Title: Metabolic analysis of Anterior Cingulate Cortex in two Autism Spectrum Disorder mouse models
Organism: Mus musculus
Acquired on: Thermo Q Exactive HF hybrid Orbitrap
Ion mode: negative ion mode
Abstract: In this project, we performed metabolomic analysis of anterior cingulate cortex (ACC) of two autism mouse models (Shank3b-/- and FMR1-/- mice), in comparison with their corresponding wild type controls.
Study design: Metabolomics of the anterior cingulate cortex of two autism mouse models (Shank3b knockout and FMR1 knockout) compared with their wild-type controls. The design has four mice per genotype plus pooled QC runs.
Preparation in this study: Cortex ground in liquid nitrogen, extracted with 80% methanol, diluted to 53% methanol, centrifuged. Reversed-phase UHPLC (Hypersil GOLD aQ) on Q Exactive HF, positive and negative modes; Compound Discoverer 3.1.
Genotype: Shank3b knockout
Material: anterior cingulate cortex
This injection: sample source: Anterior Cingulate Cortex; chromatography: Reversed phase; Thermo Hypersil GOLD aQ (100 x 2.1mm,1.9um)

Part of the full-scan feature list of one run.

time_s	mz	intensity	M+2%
748	464.3031	1.1e5	-
748	127.0153	1.1e5	-
748	258.8653	1.6e5	-
748	340.1679	1.5e5	-
749	297.2079	1.6e5	-
749	115.9235	3.6e5	-
749	115.9435	3.7e5	-
749	227.1659	1.6e5	-
749	243.8509	1.1e5	-
750	211.1346	1.8e5	-
750	323.2236	4.6e5	-
750	358.2972	6.8e5	-
750	300.7853	1.1e5	-
751	331.2499	2.2e5	-
751	261.8613	1.4e5	-
751	391.2865	1.1e5	-
751	285.1268	2.9e5	-
751	351.2185	6.0e5	-
752	115.9442	3.5e5	-
752	116.9528	1.6e5	-
752	1473.0019	1.8e5	-
753	317.7799	4.6e5	-
753	229.9430	9.4e5	-
753	241.1815	2.9e5	-
753	1473.2530	2.8e5	-
753	115.9271	1.5e5	-
753	230.9392	1.2e6	-
753	277.1451	5.0e5	-
753	415.2648	2.4e5	-
753	385.1665	1.2e5	-
753	214.8752	1.1e5	-
753	174.9346	1.1e5	-
754	315.1974	2.8e5	-
754	333.2081	2.8e5	-
754	268.1925	4.0e5	-
754	255.1973	3.4e5	-
754	785.1751	1.6e5	-
755	285.2078	3.7e5	-
755	132.9006	1.6e5	-
755	373.0456	1.2e5	-
755	115.9172	1.2e5	-
755	267.1972	2.7e5	-
755	115.9165	1.9e5	-
756	343.8841	1.7e5	-
757	309.2080	2.7e5	-
757	417.2296	2.0e5	-
757	263.1328	3.3e5	-
757	115.8994	3.1e5	-
758	311.2237	8.3e5	-
759	390.2409	2.5e5	-
759	269.1765	1.6e5	-
759	243.1972	1.2e5	-
759	115.9161	1.8e5	-
759	297.1174	3.4e5	-
759	287.2235	2.6e5	-
759	277.1815	2.6e5	-
760	349.2028	3.3e5	-
760	203.9465	1.1e6	-
760	199.8515	4.8e5	-
760	234.8205	1.5e5	-
761	115.8983	3.9e5	-
761	115.9235	3.4e5	-
761	116.9056	2.1e5	-
761	116.9313	2.0e5	-
761	279.1245	1.2e5	-
761	459.2058	4.4e5	-
761	118.3054	3.2e5	-
761	447.1356	2.8e5	-
761	140.9310	1.8e5	-
761	539.1202	1.8e5	-
761	613.0488	1.6e5	-
761	118.3081	1.2e5	-
761	160.8991	1.2e5	-
761	137.8924	1.2e5	-
761	331.2500	1.2e5	-
761	144.9238	1.2e5	-
761	583.1273	1.1e5	-
761	330.8651	1.1e5	-
762	183.1395	5.0e5	-
762	115.9430	3.5e5	-
762	513.1235	1.7e5	-
762	229.1815	1.6e5	-
762	157.9451	1.3e5	-
762	639.0463	1.2e5	-
762	241.8545	1.0e5	-
762	218.8528	4.1e5	-
763	341.1800	4.4e5	-
763	119.9247	1.9e5	-
763	116.9070	1.7e5	-
763	122.0253	1.6e5	-
763	327.2186	1.5e5	-
764	335.2236	9.4e5	-
764	242.8506	3.8e5	-
764	115.9441	3.6e5	-
764	344.8805	2.1e5	-
764	202.9496	1.9e5	-
764	160.9725	1.1e5	-
764	115.9234	4.0e5	-
764	281.1435	1.5e5	-
764	407.2811	1.4e5	-
764	375.0220	1.3e5	-
764	370.2606	4.8e5	-
764	162.0440	3.3e5	-
765	415.2648	2.4e5	-
765	318.7782	1.7e5	-
765	310.2397	1.1e5	-
765	416.7053	1.0e5	-
766	241.1816	5.2e5	-
766	274.8770	3.0e5	-
766	325.2392	1.2e5	-
766	314.9397	8.1e5	100
766	318.9336	2.7e5	-
766	255.1973	2.3e5	-
766	333.2081	1.7e5	-
767	243.1971	1.7e5	-
767	214.8599	7.5e5	-
767	259.8649	1.9e5	-
767	332.9317	1.2e5	-
767	350.8976	1.1e6	52
767	348.9007	8.6e5	-
767	306.9079	2.6e5	-
767	304.9109	1.9e5	-
767	330.9347	1.7e5	-
767	308.9049	1.1e5	-
767	1231.7827	1.1e5	-
768	260.8612	5.2e5	-
768	261.1865	4.4e5	-
768	329.2343	2.2e5	-
768	115.9267	1.7e5	-
768	315.2549	1.7e5	-
768	879.8449	1.6e5	-
768	879.7020	1.6e5	-
768	354.8917	1.2e5	-
768	379.1227	1.1e5	-
768	249.1866	1.4e5	-
768	879.5587	1.4e5	-
768	301.2392	1.4e5	-
768	323.2049	1.4e5	-
768	879.9871	1.3e5	-
769	215.1658	4.6e5	-
770	303.1975	1.1e5	-
770	314.7855	2.4e5	-
770	115.9163	1.8e5	-
770	556.2694	1.1e5	-
771	353.1801	5.4e5	-
771	267.1972	3.7e5	-
772	227.1659	3.6e5	-
772	115.8992	3.4e5	-
772	205.9429	2.8e5	-
772	111.0205	1.1e5	-
772	115.9166	1.8e5	-
772	375.2185	1.9e5	-
773	357.2461	1.5e5	-
773	359.2236	5.6e5	-
773	383.2209	1.2e5	-
773	1173.9662	1.3e5	-
773	325.1697	1.1e5	-
774	311.2237	9.6e5	-
774	473.2199	6.2e5	-
774	183.1395	1.8e5	-
775	115.8996	2.8e5	-
775	116.9071	1.5e5	-
775	327.1644	1.2e5	-
776	244.1382	2.6e5	-
776	291.1611	1.2e5	-
777	115.9430	3.3e5	-
777	243.1971	3.0e5	-
777	259.0495	1.2e5	-
777	283.1923	1.1e6	-
778	285.2078	6.3e5	-
778	118.9272	3.2e5	-
779	284.1955	1.9e5	-
779	115.9166	1.4e5	-
779	301.2392	1.2e5	-
779	229.1815	5.9e5	-
779	115.8982	3.3e5	-
779	307.1595	1.3e5	-
780	315.1974	3.1e5	-
780	329.2344	1.4e5	-
780	241.1815	8.4e5	-
780	287.2235	5.7e5	-
780	281.2129	2.6e5	-
780	160.9392	2.9e5	-
780	281.1435	2.3e5	-
781	283.2114	4.3e5	-
781	115.9441	3.3e5	-
781	116.9523	1.8e5	-
781	231.1397	1.0e5	-
781	145.0297	3.0e5	-
781	308.2240	1.0e5	-
782	313.1819	2.2e5	-
782	115.9163	1.7e5	-
782	428.8747	1.1e5	-
782	319.0652	2.2e5	-
782	255.1973	2.6e5	-
784	295.2286	3.0e5	-
784	279.0463	1.3e5	-
785	176.0596	3.7e5	-
785	219.1760	1.5e5	-
785	249.1502	1.3e5	-
